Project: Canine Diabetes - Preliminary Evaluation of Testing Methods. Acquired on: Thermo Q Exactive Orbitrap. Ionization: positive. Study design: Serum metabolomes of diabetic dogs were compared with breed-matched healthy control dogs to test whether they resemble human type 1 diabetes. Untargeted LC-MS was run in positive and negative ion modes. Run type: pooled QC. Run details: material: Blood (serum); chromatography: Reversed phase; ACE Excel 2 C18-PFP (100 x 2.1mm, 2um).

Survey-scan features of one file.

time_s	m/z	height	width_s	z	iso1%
39	530.848	5.4e5	1	-	-
39	274.872	5.2e5	1	-	-
39	598.836	4.7e5	1	-	-
39	666.822	4.4e5	1	-	-
39	734.809	4.3e5	1	1	21
39	160.968	4.1e5	3	-	-
39	192.909	2.6e5	3	-	-
40	692.833	7.9e5	1	1	14
40	760.820	5.5e5	1	1	14
40	828.807	3.9e5	1	-	-
40	776.793	3.7e5	1	-	-
40	896.795	3.3e5	1	-	-
40	105.042	3.3e5	5	-	-
40	488.871	1.7e6	1	-	-
40	436.858	1.6e6	1	-	-
40	556.858	1.3e6	1	-	-
40	422.881	9.8e5	1	-	-
40	624.845	9.3e5	1	-	-
40	504.845	9.2e5	1	-	-
40	438.855	6.9e5	1	-	-
40	572.832	6.6e5	1	-	-
40	490.868	6.4e5	1	-	-
40	640.820	5.4e5	1	-	-
40	708.807	4.7e5	1	-	-
40	558.856	4.6e5	1	-	-
40	682.804	4.4e5	1	-	-
40	506.843	3.6e5	1	-	-
40	750.791	3.5e5	1	-	-
40	626.843	2.9e5	1	-	-
40	818.776	2.7e5	1	-	-
40	520.819	2.3e5	1	-	-
40	478.843	1.0e6	1	-	-
40	546.829	7.9e5	1	-	-
40	480.840	7.2e5	1	-	-
40	384.844	5.2e5	2	-	-
40	548.827	5.1e5	1	-	-
40	614.817	5.1e5	1	-	-
40	452.831	4.4e5	1	-	-
40	616.814	4.2e5	1	-	-
40	562.803	4.2e5	1	-	-
40	564.801	4.0e5	1	-	-
40	604.787	3.8e5	1	-	-
40	630.791	3.5e5	1	-	-
40	386.842	2.9e5	2	-	-
40	674.770	2.6e5	1	-	-
40	672.775	2.5e5	1	-	-
40	688.749	2.3e5	1	-	-
40	410.855	1.9e6	2	-	-
40	412.852	1.4e6	1	-	-
40	426.829	1.3e6	2	-	-
40	177.061	1.2e6	1	-	-
40	191.076	1.0e6	2	-	-
40	428.826	8.6e5	2	-	-
40	470.811	7.8e5	2	-	-
40	494.816	6.6e5	1	-	-
40	538.798	5.2e5	1	-	-
40	496.814	5.0e5	1	-	-
40	554.772	4.7e5	2	-	-
40	536.801	4.4e5	1	-	-
40	552.775	4.0e5	2	-	-
40	596.755	3.6e5	1	-	-
40	606.784	3.3e5	1	-	-
40	594.757	3.2e5	1	-	-
40	622.758	3.1e5	1	-	-
40	346.862	2.9e5	2	-	-
40	620.762	2.8e5	1	-	-
40	680.718	2.5e5	1	-	-
40	664.743	2.4e5	1	-	-
40	358.842	1.9e6	2	1	5
40	402.823	1.2e6	2	-	-
40	155.079	7.9e5	4	-	-
40	468.814	7.3e5	2	-	-
40	486.785	5.5e5	2	-	-
40	193.035	5.1e5	1	-	-
40	171.053	4.8e5	2	-	-
40	528.769	4.2e5	2	-	-
40	404.820	4.1e5	2	-	-
40	169.094	3.6e5	5	-	-
40	526.771	3.4e5	2	-	-
40	586.726	3.0e5	2	-	-
40	612.730	2.9e5	2	-	-
40	610.732	2.4e5	2	-	-
40	670.689	2.4e5	2	-	-
41	150.932	1.9e6	2	-	-
41	332.839	1.5e6	2	-	-
41	334.836	1.4e6	2	-	-
41	400.826	1.4e6	2	-	-
41	392.794	1.1e6	2	-	-
41	210.887	9.7e5	2	-	-
41	394.791	5.0e5	2	-	-
41	278.875	3.7e5	2	-	-
41	478.753	3.7e5	2	-	-
41	462.778	3.3e5	2	-	-
41	452.749	3.1e5	2	-	-
41	488.782	2.4e5	2	-	-
41	350.810	1.7e6	2	-	-
41	418.797	1.2e6	2	-	-
41	408.768	1.2e6	2	-	-
41	340.781	1.0e6	2	-	-
41	390.797	8.5e5	2	-	-
41	268.846	8.1e5	2	-	-
41	324.808	8.0e5	2	-	-
41	476.756	7.2e5	2	-	-
41	460.781	6.9e5	2	-	-
41	322.811	6.7e5	2	-	-
41	410.766	6.0e5	2	-	-
41	466.727	6.0e5	2	-	-
41	458.784	5.6e5	2	-	-
41	474.759	5.2e5	2	-	-
41	450.751	5.0e5	2	-	-
41	336.833	4.9e5	2	-	-
41	382.764	4.7e5	2	-	-
41	544.743	4.5e5	2	-	-
41	326.804	3.9e5	2	-	-
41	396.743	3.8e5	2	-	-
41	468.724	3.7e5	2	-	-
41	464.730	3.6e5	2	-	-
41	384.762	3.2e5	2	-	-
41	542.746	3.0e5	2	-	-
41	602.701	3.0e5	2	-	-
41	458.695	2.9e5	2	-	-
41	532.717	2.9e5	2	-	-
41	380.766	2.9e5	2	-	-
41	436.768	2.7e5	2	-	-
41	520.737	2.5e5	1	-	-
41	164.909	1.6e6	2	-	-
41	348.813	1.6e6	2	-	-
41	416.800	1.2e6	2	-	-
41	406.771	9.7e5	2	-	-
41	366.784	8.4e5	2	-	-
41	284.820	8.0e5	2	-	-
41	338.784	7.8e5	2	-	-
41	424.742	6.7e5	2	-	-
41	432.774	6.2e5	2	-	-
41	100.917	6.1e5	2	-	-
41	398.739	5.9e5	2	-	-
41	342.778	5.4e5	2	-	-
41	484.787	5.4e5	2	-	-
41	356.755	4.9e5	2	-	-
41	420.794	4.4e5	2	-	-
41	534.714	4.4e5	2	-	-
41	300.794	4.3e5	1	-	-
41	233.899	4.2e5	2	-	-
41	400.737	4.2e5	2	-	-
41	518.739	4.0e5	2	-	-
41	294.849	3.9e5	2	-	-
41	354.758	3.8e5	2	-	-
41	440.720	3.4e5	2	-	-
41	482.701	3.3e5	1	-	-
41	448.754	3.2e5	2	-	-
41	502.759	3.2e5	2	-	-
41	592.672	3.2e5	1	-	-
41	358.752	3.0e5	2	-	-
41	536.712	3.0e5	2	-	-
41	524.685	3.0e5	1	-	-
41	484.698	2.9e5	1	-	-
41	508.708	2.9e5	2	-	-
41	490.733	2.9e5	2	-	-
41	576.697	2.5e5	2	-	-
41	560.717	2.5e5	2	-	-
41	526.683	2.3e5	2	-	-
41	116.891	1.5e6	2	-	-
41	226.862	1.1e6	2	-	-
41	124.922	1.1e6	3	-	-
41	298.797	1.1e6	1	-	-
41	306.828	1.1e6	2	-	-
41	296.800	9.1e5	2	-	-
41	374.815	8.6e5	2	-	-
41	308.825	8.3e5	2	-	-
41	434.771	6.6e5	2	-	-
41	166.906	6.5e5	2	-	-
41	376.813	6.5e5	2	-	-
41	242.836	6.1e5	2	-	-
41	316.857	6.1e5	2	-	-
41	422.745	4.8e5	2	-	-
41	442.803	4.7e5	2	-	-
41	492.730	4.0e5	2	-	-
41	236.891	3.9e5	2	-	-
41	368.781	3.7e5	1	-	-
41	444.800	3.3e5	2	-	-
41	318.854	3.0e5	2	-	-
41	550.689	2.8e5	2	-	-
41	618.675	2.6e5	1	-	-
41	252.865	2.6e5	2	-	-
41	494.727	2.5e5	2	-	-
41	500.762	2.5e5	2	-	-
41	310.822	2.3e5	2	-	-
41	364.787	8.5e5	1	-	-
41	254.814	8.1e5	1	-	-
41	231.988	7.8e5	1	-	-
41	79.990	6.8e5	4	-	-
41	268.027	6.2e5	1	-	-
41	284.001	5.3e5	1	-	-
41	180.883	4.7e5	2	-	-
41	336.014	4.6e5	1	-	-
41	256.811	4.5e5	1	-	-
41	426.740	3.7e5	1	-	-
41	98.000	3.4e5	4	-	-
41	351.988	3.2e5	1	-	-
41	255.977	3.1e5	1	-	-
41	218.042	2.6e5	1	-	-
41	205.092	2.4e5	1	-	-
42	120.003	1.6e6	1	-	-
42	135.977	7.0e5	1	-	-
42	287.069	5.7e5	1	-	-
42	159.149	5.4e5	2	-	-
42	414.713	3.7e5	2	-	-
42	183.110	3.3e5	1	-	-
42	214.056	2.9e5	1	-	-
42	416.710	2.8e5	2	-	-
42	134.019	1.5e6	2	-	-
42	149.993	8.5e5	1	-	-
42	165.987	6.8e5	2	-	-
42	201.933	5.9e5	1	-	-
42	192.998	4.9e5	2	-	-
42	456.698	3.6e5	2	-	-
42	274.791	1.9e6	1	-	-
42	258.817	1.7e6	1	-	-
42	156.877	1.7e6	2	-	-
42	288.768	1.7e6	1	-	-
42	170.854	1.7e6	2	-	-
42	330.752	1.5e6	1	-	-
42	171.016	1.3e6	1	-	-
42	76.039	1.3e6	1	-	-
42	286.771	1.2e6	1	-	-
42	172.851	1.2e6	2	-	-
42	388.711	1.2e6	1	-	-
42	128.032	1.2e6	1	-	-
42	314.778	1.1e6	1	-	-
42	332.749	1.1e6	1	-	-
42	390.708	9.9e5	1	-	-
42	328.755	9.3e5	1	-	-
42	200.859	8.9e5	1	-	-
42	290.765	8.9e5	1	-	-
42	372.737	8.2e5	1	-	-
42	316.776	8.2e5	1	-	-
42	142.900	8.0e5	2	-	-
42	312.781	7.8e5	1	-	-
42	216.833	7.2e5	2	-	-
42	446.669	7.2e5	1	-	-
42	406.682	7.2e5	1	-	-
42	404.685	7.1e5	1	-	-
42	374.734	6.4e5	1	-	-
42	228.812	6.3e5	2	-	-
42	386.714	6.2e5	1	-	-
42	230.809	6.2e5	2	-	-
42	133.097	5.9e5	1	-	-
42	346.726	5.9e5	1	-	-
42	464.641	4.9e5	1	-	-
42	432.692	4.9e5	1	-	-
42	348.723	4.8e5	1	-	-
42	392.705	4.8e5	1	-	-
42	276.788	4.5e5	1	-	-
42	334.746	4.0e5	1	-	-
42	304.742	3.9e5	1	-	-
42	174.849	3.5e5	2	-	-
42	408.679	3.1e5	1	-	-
42	158.874	2.9e5	2	-	-
42	344.729	2.8e5	1	-	-
42	292.762	2.8e5	1	-	-
42	112.037	2.7e5	1	-	-
42	490.649	2.7e5	1	-	-
42	302.745	2.6e5	1	-	-
42	257.998	2.4e5	1	-	-
42	227.944	8.0e5	1	-	-
42	116.070	7.5e5	1	-	-
42	177.024	6.7e5	2	-	-
42	157.074	6.5e5	1	-	-
42	285.902	5.6e5	1	-	-
42	243.918	5.3e5	1	-	-
42	301.876	3.8e5	1	-	-
42	260.814	3.6e5	1	-	-
42	287.899	3.4e5	1	-	-
42	303.873	3.2e5	1	-	-
42	343.860	3.1e5	1	-	-
42	112.087	3.1e5	1	-	-
42	359.835	3.1e5	1	-	-
42	229.941	2.7e5	1	-	-
42	361.832	2.3e5	1	-	-
42	185.959	1.9e6	2	-	-
42	227.113	1.4e6	1	-	-
42	318.969	1.2e6	1	1	8
42	248.998	9.7e5	1	-	-
42	205.117	8.8e5	1	-	-
42	163.978	8.1e5	2	-	-
42	205.154	7.5e5	1	-	-
42	187.118	7.3e5	1	-	-
42	264.972	7.0e5	1	-	-
42	184.073	5.0e5	1	-	-
42	378.924	4.6e5	1	-	-
42	306.957	4.6e5	1	-	-
42	376.927	4.4e5	1	-	-
42	334.942	3.9e5	1	-	-
42	250.995	3.5e5	1	-	-
42	221.041	3.4e5	2	-	-
42	322.931	3.0e5	1	-	-
42	336.940	2.9e5	1	-	-
42	266.969	2.8e5	1	-	-
42	237.961	2.7e5	1	-	-
42	316.984	2.5e5	1	-	-
42	308.953	2.4e5	1	-	-
43	180.003	7.9e5	1	-	-
43	222.987	3.7e5	2	-	-
43	221.987	3.6e5	1	-	-
43	225.034	3.2e5	1	-	-
43	276.984	3.1e5	1	-	-
43	129.091	6.0e5	25	-	-
43	350.048	5.3e5	1	-	-
43	316.054	3.6e5	1	-	-
43	338.035	3.5e5	1	-	-
43	148.073	9.4e5	2	-	-
43	140.068	7.5e5	2	-	-
43	215.069	5.1e5	1	-	-
43	298.051	3.6e5	2	-	-
43	157.122	3.4e5	24	-	-
43	337.108	2.9e5	1	-	-
43	111.080	2.8e5	23	-	-
43	74.060	1.4e6	3	-	-
43	134.045	1.2e6	2	-	-
43	84.044	8.5e5	3	-	-
43	101.071	6.5e5	2	-	-
43	168.006	2.7e5	2	-	-
43	85.028	1.8e6	2	-	-
43	325.112	1.3e6	2	1	16
43	97.028	1.2e6	2	-	-
43	167.021	8.1e5	2	-	-
43	171.089	8.1e5	2	-	-
43	206.124	5.0e5	1	-	-
43	183.086	4.9e5	2	-	-
43	96.067	2.8e5	3	-	-
43	229.140	2.4e5	1	-	-
43	232.140	2.3e5	2	-	-
43	349.121	2.3e5	2	-	-
43	115.039	3.1e5	4	-	-
44	157.170	1.9e6	2	1	10
44	315.126	8.1e5	2	1	12
44	154.047	4.2e5	2	-	-
44	88.039	3.1e5	3	-	-
44	109.028	3.0e5	2	-	-
44	174.019	1.5e6	2	-	-
44	177.123	7.6e5	2	1	11
44	144.065	5.0e5	2	-	-
44	189.993	4.6e5	2	-	-
44	173.128	2.7e5	3	-	-
44	391.101	7.0e5	1	1	17
44	407.074	2.6e5	1	-	-
44	159.113	2.4e5	2	-	-
44	152.037	8.7e5	2	-	-
44	87.044	6.8e5	12	1	3
44	223.092	1.2e6	2	1	8
44	241.102	1.2e6	2	1	8
44	468.140	9.2e5	1	1	17
44	446.158	4.4e5	1	1	14
44	123.065	3.3e5	2	-	-
44	484.114	3.0e5	1	1	22
45	105.054	4.4e5	3	-	-
45	220.105	7.0e5	2	1	9
45	154.133	6.2e5	2	1	8
45	102.066	2.7e5	2	-	-
45	122.069	1.2e6	2	1	2
45	204.009	1.1e6	2	1	6
45	150.112	1.1e6	1	1	7
45	191.139	9.5e5	1	1	8
46	122.027	7.1e5	3	-	-
46	178.107	5.7e5	2	1	11
46	144.992	3.8e5	4	-	-
46	175.071	2.7e5	2	-	-
46	205.024	2.5e5	2	-	-
46	83.022	7.2e5	4	-	-
46	192.024	3.5e5	2	1	17
46	236.079	2.5e5	2	-	-
46	102.091	3.2e5	7	-	-
46	308.217	5.3e5	1	-	-
46	306.213	4.9e5	1	-	-
46	292.149	4.5e5	1	1	23
46	164.128	4.5e5	1	-	-
46	315.163	3.9e5	1	-	-
46	305.113	2.7e5	1	-	-
46	220.066	3.4e5	2	-	-
46	210.016	3.1e5	2	-	-
46	113.071	2.8e5	3	-	-
46	180.043	2.4e5	2	-	-
47	180.086	9.2e5	6	1	8
47	273.120	5.2e5	1	-	-
47	149.026	3.8e5	2	-	-
47	93.055	1.3e6	2	1	3
47	205.081	7.1e5	6	1	9
47	119.034	6.3e5	2	-	-
47	75.044	5.8e5	2	-	-
47	309.128	2.7e5	3	-	-
47	115.036	1.1e6	2	-	-
47	177.007	1.3e6	2	-	-
47	265.022	3.1e5	6	-	-
47	163.060	6.9e5	3	-	-
47	134.027	5.3e5	2	-	-
47	84.959	4.4e5	3	-	-
47	172.956	4.2e5	2	-	-
47	95.523	3.5e5	1	-	-
47	131.930	3.1e5	2	-	-
47	149.940	2.9e5	3	-	-
